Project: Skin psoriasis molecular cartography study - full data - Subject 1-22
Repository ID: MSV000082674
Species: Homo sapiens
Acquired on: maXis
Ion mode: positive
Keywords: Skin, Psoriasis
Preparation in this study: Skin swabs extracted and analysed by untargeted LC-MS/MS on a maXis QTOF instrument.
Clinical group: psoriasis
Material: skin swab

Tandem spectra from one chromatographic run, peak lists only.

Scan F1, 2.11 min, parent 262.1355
VS [60-100%] | 205.0979, 256.9554
S [25-60%] | 250.8740

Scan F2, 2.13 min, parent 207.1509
VS [60-100%] | 207.1482
M [5-25%] | 95.0499, 115.0729, 165.1153, 166.0984
W [0-5%] | 188.9085

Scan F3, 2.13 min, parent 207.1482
VS [60-100%] | 207.1487
M [5-25%] | 122.0959, 123.0757, 153.0928, 166.9368
W [0-5%] | 184.9695, 192.0950

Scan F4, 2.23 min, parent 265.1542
VS [60-100%] | 120.0828, 219.1525, 247.1448
S [25-60%] | 121.0831, 137.0445, 166.0905, 177.9278, 187.0639, 193.0567, 216.9879, 229.0627, 239.0500
M [5-25%] | 97.0971, 247.2443

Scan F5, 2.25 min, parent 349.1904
VS [60-100%] | 155.0985, 200.0214, 246.0627, 318.8722, 329.0000
S [25-60%] | 219.0757

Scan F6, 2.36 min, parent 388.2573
VS [60-100%] | 371.2240
S [25-60%] | 133.0888
M [5-25%] | 177.1042, 193.0562, 265.1566, 297.1699, 316.8922, 316.9859, 331.2208, 347.0779, 360.2379, 372.2303, 388.2527

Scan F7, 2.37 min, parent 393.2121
VS [60-100%] | 393.2062
M [5-25%] | 149.0352, 191.0533, 204.0069, 268.1647, 292.0598, 304.0710, 309.0766, 325.1398, 347.0570, 358.0111, 365.0732, 370.1370, 375.1113
W [0-5%] | 287.1910, 352.1971

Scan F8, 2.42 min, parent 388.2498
VS [60-100%] | 371.2312
M [5-25%] | 87.1037, 133.0866, 177.1133, 191.0537, 221.1453, 223.1634, 265.1671, 283.1778, 307.1798, 355.0750, 360.2130, 372.2318
W [0-5%] | 313.0556, 345.1277, 374.4055

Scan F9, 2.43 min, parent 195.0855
VS [60-100%] | 195.0860
M [5-25%] | 102.9695, 129.0654, 138.0744, 154.0127, 160.0797, 185.0890

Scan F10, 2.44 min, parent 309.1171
VS [60-100%] | 117.0899, 135.1011, 263.1144
S [25-60%] | 173.0453, 309.1158
M [5-25%] | 113.0260, 136.1090, 169.0552, 201.0383, 219.0502, 226.9600, 245.0964, 264.1100, 265.1057, 268.1736, 279.1042, 291.1002, 291.1280, 292.1233
W [0-5%] | 246.0937, 259.0907, 264.8484

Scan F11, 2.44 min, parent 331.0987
VS [60-100%] | 331.0988
M [5-25%] | 120.0815, 136.0382, 201.1274, 202.1234, 226.0598, 241.1019, 247.0721, 251.0825, 311.1285, 329.1621
W [0-5%] | 173.1321, 269.1028, 303.1155

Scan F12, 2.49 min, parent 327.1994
VS [60-100%] | 327.1981
S [25-60%] | 107.0509
M [5-25%] | 89.0655, 117.0934, 133.0833, 135.0963, 162.0608, 173.0448, 187.1101, 201.0402, 219.0502, 221.1379, 237.1111, 240.0874, 257.1597, 263.1154, 267.2675, 283.1266, 309.1228

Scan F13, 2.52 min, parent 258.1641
VS [60-100%] | 95.0536, 132.1095, 170.0404, 242.2369
S [25-60%] | 135.1147
M [5-25%] | 89.0609

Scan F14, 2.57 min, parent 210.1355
VS [60-100%] | 210.1387
M [5-25%] | 97.0598, 110.0586, 186.0132, 186.9602, 191.9439, 193.1333, 203.8642, 204.0846
W [0-5%] | 165.0854

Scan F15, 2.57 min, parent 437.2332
VS [60-100%] | 437.2317
M [5-25%] | 168.0332, 243.1323, 249.0767, 270.0376, 284.0418, 326.3330, 331.0549, 344.9936, 353.0380

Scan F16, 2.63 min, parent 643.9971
VS [60-100%] | 249.0676, 265.1394, 282.9840
S [25-60%] | 529.3560, 609.2682, 609.7250
M [5-25%] | 600.7130, 611.3092

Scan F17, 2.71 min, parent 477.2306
VS [60-100%] | 477.2283
M [5-25%] | 107.0506, 115.0390, 119.0465, 149.0967, 295.0935, 310.1917, 332.2628, 343.0109, 360.2454, 408.1283, 431.1625, 459.2888
W [0-5%] | 235.1858, 258.1648, 265.1684, 346.1780, 347.9541, 360.1185, 457.2674, 458.2557, 460.2826

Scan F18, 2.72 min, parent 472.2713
VS [60-100%] | 235.1835, 455.2484
S [25-60%] | 133.0897, 456.2415, 472.2687
M [5-25%] | 173.0751, 182.0894, 186.9706, 236.1856, 237.1832, 243.1256, 253.1043, 284.1470, 303.1386, 306.1577, 321.1040, 389.9898, 398.0307, 457.2635, 470.2864

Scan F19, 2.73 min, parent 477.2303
VS [60-100%] | 477.2330
M [5-25%] | 113.0764, 133.0483, 277.1216, 459.2821, 460.2806, 460.2950, 461.2935
W [0-5%] | 115.0399, 186.9175, 212.0121, 226.9520, 246.1301, 296.0999, 329.1547, 341.1456, 352.1354, 360.9647, 406.9014, 412.9460, 457.2648, 475.1958

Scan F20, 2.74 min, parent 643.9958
VS [60-100%] | 313.0917, 343.0665, 353.8055, 371.1143, 569.2068
S [25-60%] | 323.1537, 441.0504, 500.8419, 517.2033, 544.3697, 640.3068
M [5-25%] | 622.0268

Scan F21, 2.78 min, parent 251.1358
VS [60-100%] | 191.1054
S [25-60%] | 251.1369
M [5-25%] | 107.0474, 192.0844, 192.1081
W [0-5%] | 195.0067, 205.0342

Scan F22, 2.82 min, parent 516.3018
VS [60-100%] | 499.2747
S [25-60%] | 271.0818, 516.3049
M [5-25%] | 113.0620, 133.0849, 195.1266, 200.1015, 217.1069, 249.1001, 251.1347, 267.1521, 272.0753, 305.1666, 323.2171, 349.1995, 360.2547, 438.9753, 461.1719, 500.2830
W [0-5%] | 199.0953, 279.1125, 511.1179

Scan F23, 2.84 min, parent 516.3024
VS [60-100%] | 271.0790
S [25-60%] | 499.2768
M [5-25%] | 131.0718, 249.0991, 500.2623, 516.2983
W [0-5%] | 89.0626, 125.0600, 133.0849, 152.0591, 155.0614, 157.0730, 173.0750, 185.0447, 252.0400, 267.1559, 271.1153, 272.0796, 285.1292, 377.0332, 421.9832, 459.2943

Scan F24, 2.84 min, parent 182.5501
VS [60-100%] | 123.0417, 159.9674
S [25-60%] | 95.0484, 140.0464, 141.9564, 177.9807
M [5-25%] | 131.9684, 155.0712

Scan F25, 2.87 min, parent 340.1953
VS [60-100%] | 217.1064
S [25-60%] | 323.1743
M [5-25%] | 167.0720, 171.0692, 173.0775, 199.1004, 214.9587, 218.1117, 225.0433, 236.9242, 257.0356, 261.1342, 262.1344, 287.1069, 305.1606, 323.3333, 323.3989, 324.1758, 329.0499, 331.2044, 338.0446
W [0-5%] | 297.3040

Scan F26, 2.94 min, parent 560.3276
VS [60-100%] | 543.3001, 560.3291
S [25-60%] | 181.0503
M [5-25%] | 87.0386, 99.0439, 129.0530, 131.0735, 133.0861, 181.0126, 195.1185, 234.9945, 243.1190, 271.2039, 283.1811, 309.1649, 311.1645, 325.0854, 329.1608, 420.9819, 544.3064, 545.3188, 558.5907

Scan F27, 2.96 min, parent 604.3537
VS [60-100%] | 587.3297, 604.3612
S [25-60%] | 177.1116, 545.2072, 588.3333
M [5-25%] | 89.0624, 133.0861, 155.0631, 189.0524, 194.9910, 205.0332, 261.0135, 273.9477, 327.2023, 349.1814, 351.1998, 375.1835, 387.1486, 393.2245, 471.0927, 542.9810, 602.4251

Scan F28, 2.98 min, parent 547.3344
VS [60-100%] | 133.0845, 177.1107
S [25-60%] | 459.2716
M [5-25%] | 89.0499, 107.0694, 135.0950, 178.1055, 186.9661, 219.1294, 229.9250, 265.1708, 283.1772, 321.9250, 349.1052, 401.1690, 416.2668, 419.1937, 443.1366, 456.9469, 498.1510, 504.3334, 545.2134

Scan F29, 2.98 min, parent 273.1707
VS [60-100%] | 89.0546, 133.0843, 181.0838, 195.1026, 209.1121, 212.9854
S [25-60%] | 134.9986, 157.0391, 179.1855, 190.9516, 271.1545

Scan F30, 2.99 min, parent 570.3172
VS [60-100%] | 570.3170
M [5-25%] | 223.0687, 244.2069, 381.1116, 463.2580, 507.5029
W [0-5%] | 153.0487, 194.0644, 210.9548, 267.1230, 344.1096, 349.1937, 353.1774, 367.0808, 406.2130, 435.1748, 455.1589, 475.2596, 481.2698, 509.2752, 545.9467, 553.0909

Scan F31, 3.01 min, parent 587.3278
VS [60-100%] | 587.3247
S [25-60%] | 585.2892
M [5-25%] | 113.0597, 131.0671, 137.0589, 155.0636, 167.0659, 177.1251, 180.0767, 243.1170, 244.1192, 332.8405, 343.1895, 349.1802, 374.0573, 397.1675, 412.2368, 437.2328, 477.1730, 499.2831, 558.0073, 569.3132

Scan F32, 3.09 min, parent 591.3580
VS [60-100%] | 591.3517
S [25-60%] | 133.0883, 221.1387
M [5-25%] | 89.0603, 159.1052, 175.0242, 175.1026, 177.1153, 237.1412, 239.1505, 247.0664, 258.9227, 270.0290, 283.1908, 309.1996, 330.8836, 336.9095, 380.0467, 397.2637, 547.3323, 548.3607, 555.9898

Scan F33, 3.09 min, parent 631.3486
VS [60-100%] | 631.3514
M [5-25%] | 95.0531, 133.0850, 177.1147, 183.1747, 239.1511, 298.0592, 305.1576, 327.2013, 329.8778, 349.1758, 355.0836, 398.0788, 411.2167, 517.2691, 532.9012, 543.3115, 544.9991, 575.7169, 587.3193, 629.3187, 629.3631

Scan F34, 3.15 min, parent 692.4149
VS [60-100%] | 692.4083
S [25-60%] | 133.0847, 675.3769
M [5-25%] | 155.0713, 161.1151, 177.1118, 199.0943, 235.1256, 239.0088, 257.1236, 261.1319, 281.1597, 306.1595, 317.1103, 332.1794, 345.2435, 355.0408, 420.1442, 539.2273, 543.2164, 622.0179, 648.2952

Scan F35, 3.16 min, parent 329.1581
VS [60-100%] | 329.1569
M [5-25%] | 89.0629, 137.0603, 145.0593, 177.1133, 299.9696, 327.0752, 327.1673
W [0-5%] | 144.0775, 165.0573, 207.1161, 249.1510, 253.0445, 263.8805, 284.2245, 327.1521

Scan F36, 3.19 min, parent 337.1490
VS [60-100%] | 135.1004
S [25-60%] | 117.0910, 157.0484
M [5-25%] | 136.1049, 175.0606, 185.0447, 229.0698, 263.1106, 291.1434, 301.1261, 319.1391
W [0-5%] | 89.0591, 129.0195, 133.0870, 139.0047, 157.0106, 177.1082, 183.0267, 203.0564, 245.1026, 247.0812, 292.1465

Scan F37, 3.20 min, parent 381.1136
VS [60-100%] | 248.1410, 381.1147
S [25-60%] | 205.0095, 249.1413
M [5-25%] | 133.0862, 139.1087, 161.0222, 175.0404, 179.0762, 186.1671, 197.0830, 212.0420, 239.1491, 245.0361, 290.1114, 301.0970, 305.1646, 308.1009, 333.1171, 347.1662, 357.1621, 363.1051

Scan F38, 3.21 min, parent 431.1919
VS [60-100%] | 371.1598
S [25-60%] | 372.1634
M [5-25%] | 121.0348, 193.0918, 231.0078, 237.1044, 238.0997, 241.1008, 247.0913, 251.1031, 298.1140, 303.0803, 323.1354, 335.4026, 337.1384, 349.0329, 373.1585
W [0-5%] | 215.0858, 356.1522, 373.0392

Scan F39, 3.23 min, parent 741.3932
VS [60-100%] | 741.3928
M [5-25%] | 133.0905, 219.0233, 300.7736, 359.1375, 381.1213, 433.0788, 459.0496, 467.1316, 471.9784, 487.5273, 506.9555, 509.1768, 572.0919, 583.1495, 595.2071, 602.1843, 605.1178, 689.0663, 737.4257, 738.4457, 739.2310

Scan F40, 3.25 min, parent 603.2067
VS [60-100%] | 603.2115
S [25-60%] | 181.0486, 183.1239, 265.0990, 415.1590
M [5-25%] | 175.1118, 185.0397, 211.1008, 267.1477, 302.8434, 309.0542, 317.1905, 319.1208, 323.1400, 325.1615, 333.0959, 347.0680, 439.1939, 530.0757, 573.1738, 601.1600, 601.1935

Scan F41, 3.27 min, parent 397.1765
VS [60-100%] | 137.0564, 395.2049
S [25-60%] | 89.0671, 95.0462, 125.0289, 162.0618, 177.1084, 187.0138, 191.1081, 229.0471, 261.1220, 267.1491, 281.0949, 295.1005, 327.0052, 357.3247, 363.1480, 395.1656
M [5-25%] | 168.0342, 211.0869, 241.1985, 319.3363

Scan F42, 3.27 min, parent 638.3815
VS [60-100%] | 638.3735
M [5-25%] | 117.0918, 133.0897, 147.0480, 148.0455, 189.0924, 191.0278, 191.0757, 235.0995, 257.9980, 307.2272, 319.1523, 321.1752, 356.9427, 367.1821, 371.1292, 398.2291, 425.0288, 559.3146, 586.3324, 591.1765, 600.2797

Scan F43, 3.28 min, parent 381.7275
VS [60-100%] | 89.0597, 133.0861
S [25-60%] | 135.0920, 195.1214, 211.0965, 261.1272, 327.2028, 349.1829
M [5-25%] | 90.0628, 113.0599, 130.0534, 155.0726, 189.0580, 207.1295, 219.0441, 221.1385, 261.0298, 263.1698, 265.2632, 277.0902, 321.1283, 328.2132

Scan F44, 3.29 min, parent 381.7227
VS [60-100%] | 89.0607, 133.0860, 177.1118
S [25-60%] | 129.0606, 134.0860, 166.0941, 179.1044, 221.1430
M [5-25%] | 100.0562, 126.0268, 136.0780, 177.0645, 178.1129, 200.1002, 201.1633, 208.1409, 232.1312, 234.1501, 303.1380, 305.1669, 337.0681, 380.2058

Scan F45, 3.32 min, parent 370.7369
VS [60-100%] | 89.0590, 133.0890
S [25-60%] | 155.1047, 177.1057, 192.9524, 288.9102
M [5-25%] | 147.0663, 221.1356, 287.1385, 291.0279, 313.1737, 328.2024, 337.6541, 346.0513, 351.0125, 353.0958, 355.0226, 355.1073, 362.7235, 369.1845
W [0-5%] | 161.0619

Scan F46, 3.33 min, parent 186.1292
VS [60-100%] | 163.1152, 186.1309
S [25-60%] | 145.1023, 181.1270
M [5-25%] | 84.9577, 125.0403, 127.0893, 140.1076, 161.0696, 164.1193, 165.1110
W [0-5%] | 184.0007

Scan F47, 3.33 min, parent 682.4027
VS [60-100%] | 103.0195, 147.0434, 191.0762, 629.3531
S [25-60%] | 165.0603, 189.0925, 232.0704, 233.1181, 248.0483, 279.1278, 289.1464, 379.2095, 394.9169, 413.1082, 455.2283, 479.0717, 525.9147, 612.3455, 680.2776
M [5-25%] | 327.1773, 518.1680, 619.2318

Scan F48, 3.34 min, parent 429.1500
VS [60-100%] | 429.1458
S [25-60%] | 251.0917
M [5-25%] | 191.0709, 209.0785, 220.1459, 236.0092, 245.9864, 249.0356, 255.1091, 261.0455, 265.9877, 295.2031, 327.2759, 385.1218, 392.0764, 399.0122, 413.1625, 427.2229, 427.2592, 427.3460
W [0-5%] | 407.0771

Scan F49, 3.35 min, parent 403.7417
VS [60-100%] | 133.0847
S [25-60%] | 117.0906, 119.0473, 155.0720, 166.0915, 177.1036, 199.0883, 207.0525, 215.0603, 221.1353, 241.1469, 261.1435, 327.2012
M [5-25%] | 90.0650, 111.0463, 239.1517, 287.1717, 295.1889, 301.1142, 316.1143, 365.1440, 401.1223

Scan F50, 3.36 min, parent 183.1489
VS [60-100%] | 156.1372, 183.1526
S [25-60%] | 131.9709, 134.0526, 159.9686, 165.1361
M [5-25%] | 130.9616, 141.9289, 141.9546, 165.1055, 177.9719
W [0-5%] | 162.8341

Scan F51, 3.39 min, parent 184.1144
VS [60-100%] | 184.1155
S [25-60%] | 156.1384, 161.0974
M [5-25%] | 93.0366, 97.9721, 113.9601, 124.0399, 131.9788, 144.0902, 145.1124, 158.1354, 159.9646, 162.0046, 163.1149, 165.0919, 177.9775, 179.1142, 179.9797, 182.2101
W [0-5%] | 98.9754

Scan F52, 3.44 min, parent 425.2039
VS [60-100%] | 135.1018, 245.1017
S [25-60%] | 117.0926, 263.1152, 291.1077
M [5-25%] | 89.0637, 113.0250, 114.0263, 133.0869, 136.1042, 173.0424, 177.1193, 183.1310, 195.1252, 230.1054, 232.1297, 239.1163, 246.1016, 279.0854, 292.1137, 331.2144, 379.1955

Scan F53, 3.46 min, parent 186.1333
VS [60-100%] | 163.1147, 186.1302
S [25-60%] | 181.1261
M [5-25%] | 93.0371, 113.0205, 127.0901, 145.1058, 162.1042, 164.0303, 164.1161, 168.0669, 168.1120, 169.1249, 180.1113, 182.1287

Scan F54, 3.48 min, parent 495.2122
VS [60-100%] | 495.2115
M [5-25%] | 139.0521, 163.0731, 279.1383, 297.1479, 313.0862, 315.1598, 316.1636
W [0-5%] | 121.0371, 131.0527, 151.0506, 164.0805, 185.0794, 221.1144, 224.0667, 265.0656, 276.0983, 292.1105, 298.1565, 325.1539, 410.9969, 476.9021

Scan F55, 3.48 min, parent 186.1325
VS [60-100%] | 163.1155, 186.1302
S [25-60%] | 181.1269
M [5-25%] | 85.0662, 107.0555, 133.0999, 145.1040, 151.1113, 164.1175, 165.1169
W [0-5%] | 127.0921, 182.1263

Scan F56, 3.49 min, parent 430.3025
VS [60-100%] | 413.2702, 430.3021
S [25-60%] | 132.1101
M [5-25%] | 89.0612, 167.0835, 175.1313, 177.1163, 178.0891, 195.1151, 210.0244, 253.0768, 287.1041, 299.1426, 303.0381, 319.9545, 337.7870, 369.2565, 371.1683, 371.2365, 379.2417, 388.8822, 414.3031

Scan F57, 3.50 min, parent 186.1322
VS [60-100%] | 163.1144
M [5-25%] | 99.0640, 127.0931, 128.0976, 128.9511, 140.9944, 181.1229, 182.1260
W [0-5%] | 93.0672, 145.1021, 167.1037

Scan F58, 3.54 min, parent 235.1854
VS [60-100%] | 86.1000
S [25-60%] | 85.0434, 125.0353, 171.0636, 210.9771, 217.1109
M [5-25%] | 96.0895, 101.0607, 164.0659, 193.9726

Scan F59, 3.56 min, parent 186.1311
VS [60-100%] | 163.1146, 181.1249, 186.1308
M [5-25%] | 93.0675, 99.0394, 107.9525, 128.9498, 145.1029, 151.1499, 161.1025, 164.1196, 176.0173, 178.1335, 181.0134
W [0-5%] | 163.9826

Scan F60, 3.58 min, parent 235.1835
VS [60-100%] | 86.0954
S [25-60%] | 136.0020, 217.0041
M [5-25%] | 219.0998, 223.0318
